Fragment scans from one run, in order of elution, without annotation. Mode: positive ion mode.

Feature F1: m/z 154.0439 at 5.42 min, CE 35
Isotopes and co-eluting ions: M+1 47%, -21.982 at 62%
> 50 %: m/z 110.071
4–15 %: m/z 95.061	95.129	141.024

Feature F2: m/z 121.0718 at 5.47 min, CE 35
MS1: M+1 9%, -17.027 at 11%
> 50 %: m/z 54.786	70.932	89.084	91.029	91.287	117.459

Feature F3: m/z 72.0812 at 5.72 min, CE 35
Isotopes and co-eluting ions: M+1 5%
> 50 %: m/z 72.081
15–50 %: m/z 57.058
4–15 %: m/z 55.055	56.050
≤ 4 %: m/z 53.039

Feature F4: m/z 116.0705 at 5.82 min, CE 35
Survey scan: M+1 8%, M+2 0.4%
> 50 %: m/z 70.066
15–50 %: m/z 116.071

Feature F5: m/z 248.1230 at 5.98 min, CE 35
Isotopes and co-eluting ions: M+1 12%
> 50 %: m/z 116.071
15–50 %: m/z 70.066

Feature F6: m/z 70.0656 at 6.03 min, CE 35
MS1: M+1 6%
> 50 %: m/z 70.066
≤ 4 %: m/z 68.050

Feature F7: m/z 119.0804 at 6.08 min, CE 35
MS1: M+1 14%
> 50 %: m/z 72.072	119.081
15–50 %: m/z 73.076	73.085
4–15 %: m/z 71.069	91.055

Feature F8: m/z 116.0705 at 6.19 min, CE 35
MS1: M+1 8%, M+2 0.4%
> 50 %: m/z 70.066
15–50 %: m/z 116.071

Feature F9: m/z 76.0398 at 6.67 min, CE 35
> 50 %: m/z 76.040
15–50 %: m/z 51.870	58.996

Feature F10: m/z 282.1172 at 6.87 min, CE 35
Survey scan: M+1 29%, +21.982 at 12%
> 50 %: m/z 120.065
15–50 %: m/z 74.061	85.029	98.060	102.055	116.071	144.065	162.076
4–15 %: m/z 97.029	103.039	127.039	132.066	156.065	186.076	198.076	200.091	202.071	228.086	246.097
≤ 4 %: m/z 69.034	86.061	109.029	152.071	154.050	182.082	184.061	218.102

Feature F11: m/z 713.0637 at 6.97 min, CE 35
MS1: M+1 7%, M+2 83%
> 50 %: m/z 177.043	179.040
15–50 %: m/z 181.037	285.046
4–15 %: m/z 71.037	88.064	283.049	287.043
≤ 4 %: m/z 90.061	232.043	338.048

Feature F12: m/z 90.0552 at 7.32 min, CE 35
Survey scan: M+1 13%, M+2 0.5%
> 50 %: m/z 90.055
4–15 %: m/z 53.022	54.519	56.899	64.632

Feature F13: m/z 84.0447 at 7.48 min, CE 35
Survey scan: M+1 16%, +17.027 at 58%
> 50 %: m/z 84.045
4–15 %: m/z 56.050

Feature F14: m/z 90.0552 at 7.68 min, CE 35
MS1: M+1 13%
> 50 %: m/z 90.055
15–50 %: m/z 72.081
4–15 %: m/z 52.930	64.015	72.045

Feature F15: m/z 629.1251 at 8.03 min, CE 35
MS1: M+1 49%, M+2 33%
> 50 %: m/z 315.066
15–50 %: m/z 514.099	629.126
4–15 %: m/z 255.045	271.077	289.087	412.103	424.105	456.094
≤ 4 %: m/z 141.102	470.111	539.131

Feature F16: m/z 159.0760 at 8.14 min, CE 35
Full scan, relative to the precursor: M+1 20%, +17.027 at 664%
> 50 %: m/z 70.066	113.071
15–50 %: m/z 114.055	159.076
4–15 %: m/z 115.087
≤ 4 %: m/z 86.060	116.071

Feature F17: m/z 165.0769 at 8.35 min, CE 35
> 50 %: m/z 73.065	102.055	118.086	120.081	124.087
15–50 %: m/z 56.035

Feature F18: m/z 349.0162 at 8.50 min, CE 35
> 50 %: m/z 233.042
15–50 %: m/z 159.006	171.017	187.001	199.049	205.011	207.975	231.998	259.021	261.038	305.027
4–15 %: m/z 112.099	117.980	119.996	140.995	143.011	161.023	161.969	163.985	169.026	172.986	173.022	176.956	185.035	189.016	191.033	202.996	203.034	215.032	219.027	233.008	243.039	246.014	277.031	278.003	349.017

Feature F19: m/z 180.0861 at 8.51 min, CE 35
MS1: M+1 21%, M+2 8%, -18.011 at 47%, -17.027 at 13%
> 50 %: m/z 98.061	99.044	117.055	134.081	180.086
15–50 %: m/z 59.041	62.015	85.029	121.918	127.039

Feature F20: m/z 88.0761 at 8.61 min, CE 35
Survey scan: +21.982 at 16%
> 50 %: m/z 72.081
4–15 %: m/z 50.875	51.656	55.820	66.584	69.493	74.217	77.340	84.445

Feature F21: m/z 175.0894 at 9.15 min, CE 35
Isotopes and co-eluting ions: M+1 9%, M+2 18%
> 50 %: m/z 159.076
15–50 %: m/z 87.119	113.071	131.870

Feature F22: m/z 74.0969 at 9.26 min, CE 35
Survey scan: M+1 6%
> 50 %: m/z 74.097
≤ 4 %: m/z 74.061	74.113

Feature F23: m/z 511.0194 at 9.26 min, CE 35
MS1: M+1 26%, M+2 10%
> 50 %: m/z 315.066
4–15 %: m/z 255.045	271.077	289.087

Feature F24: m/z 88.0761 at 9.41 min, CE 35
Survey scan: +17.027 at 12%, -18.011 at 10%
> 50 %: m/z 72.082
15–50 %: m/z 70.703	71.763	72.078	77.903

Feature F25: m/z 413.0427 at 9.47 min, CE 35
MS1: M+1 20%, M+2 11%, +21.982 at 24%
> 50 %: m/z 315.066
15–50 %: m/z 289.087
4–15 %: m/z 227.087	229.066	245.098	255.045	271.077	287.071	297.056
≤ 4 %: m/z 185.077	201.108	261.091	273.055

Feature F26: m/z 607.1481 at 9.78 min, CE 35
> 50 %: m/z 315.066
4–15 %: m/z 160.059	229.066	255.046	271.077	289.087
≤ 4 %: m/z 287.072	297.056

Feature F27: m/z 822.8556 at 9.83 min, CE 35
> 50 %: m/z 70.066	84.082	86.097	129.102	130.106	469.148	669.667
15–50 %: m/z 71.069

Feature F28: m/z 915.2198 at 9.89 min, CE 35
> 50 %: m/z 331.044
15–50 %: m/z 287.054	305.064
4–15 %: m/z 243.065	261.075	349.055
≤ 4 %: m/z 70.066	86.097	138.056	225.054	269.044

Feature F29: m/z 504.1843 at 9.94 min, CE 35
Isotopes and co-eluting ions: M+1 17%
> 50 %: m/z 212.095

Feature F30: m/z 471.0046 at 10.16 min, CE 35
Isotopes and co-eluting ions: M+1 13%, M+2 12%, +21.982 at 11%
> 50 %: m/z 155.899	172.902
15–50 %: m/z 173.910	331.980	378.020	404.001
4–15 %: m/z 58.066	64.041	67.885	71.074	97.076	110.987	155.164	166.831	190.913	191.921	205.935	209.932	257.980	269.978	271.958	274.010	274.960	287.989	289.969	299.990	303.083	316.021	317.999	334.031	360.010	460.755

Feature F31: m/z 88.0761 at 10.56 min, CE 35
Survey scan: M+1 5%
> 50 %: m/z 72.081
15–50 %: m/z 74.925	84.073

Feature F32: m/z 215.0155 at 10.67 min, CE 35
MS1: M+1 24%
> 50 %: m/z 215.016
4–15 %: m/z 74.097	169.010	211.185
≤ 4 %: m/z 195.189

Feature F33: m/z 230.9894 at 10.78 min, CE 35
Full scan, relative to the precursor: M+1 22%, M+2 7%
> 50 %: m/z 68.983	69.972	100.992	112.025	141.000	158.027

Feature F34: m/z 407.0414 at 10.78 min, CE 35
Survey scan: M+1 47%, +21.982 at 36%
> 50 %: m/z 215.016

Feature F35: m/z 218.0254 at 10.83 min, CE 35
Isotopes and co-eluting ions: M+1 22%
> 50 %: m/z 176.962	218.025
15–50 %: m/z 61.809	63.110	93.654	137.909	144.417	174.498

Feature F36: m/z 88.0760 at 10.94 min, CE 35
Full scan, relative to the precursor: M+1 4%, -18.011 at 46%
> 50 %: m/z 72.081
15–50 %: m/z 62.399	71.933

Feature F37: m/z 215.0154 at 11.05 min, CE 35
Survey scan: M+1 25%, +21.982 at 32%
> 50 %: m/z 215.016
15–50 %: m/z 74.097	105.135	142.004	207.224

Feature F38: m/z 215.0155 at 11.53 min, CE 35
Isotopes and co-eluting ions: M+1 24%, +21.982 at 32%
> 50 %: m/z 215.016
15–50 %: m/z 69.008	74.943

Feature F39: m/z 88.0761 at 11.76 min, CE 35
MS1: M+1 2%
> 50 %: m/z 72.081
15–50 %: m/z 50.481	52.379	71.743	83.604

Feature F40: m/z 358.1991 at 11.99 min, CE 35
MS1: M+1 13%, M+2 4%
> 50 %: m/z 212.094

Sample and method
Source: Mus musculus
Mass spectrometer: Thermo Q Exactive Orbitrap
Study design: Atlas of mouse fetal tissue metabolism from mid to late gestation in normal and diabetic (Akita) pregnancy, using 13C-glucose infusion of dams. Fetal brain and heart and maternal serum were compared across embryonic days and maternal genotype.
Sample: material: maternal serum; treatment: 13C-glucose infusion of dam for 3 hours; time: embryonic day 18; health: normal pregnancy (euglycemic); genotype: wild type dam
Data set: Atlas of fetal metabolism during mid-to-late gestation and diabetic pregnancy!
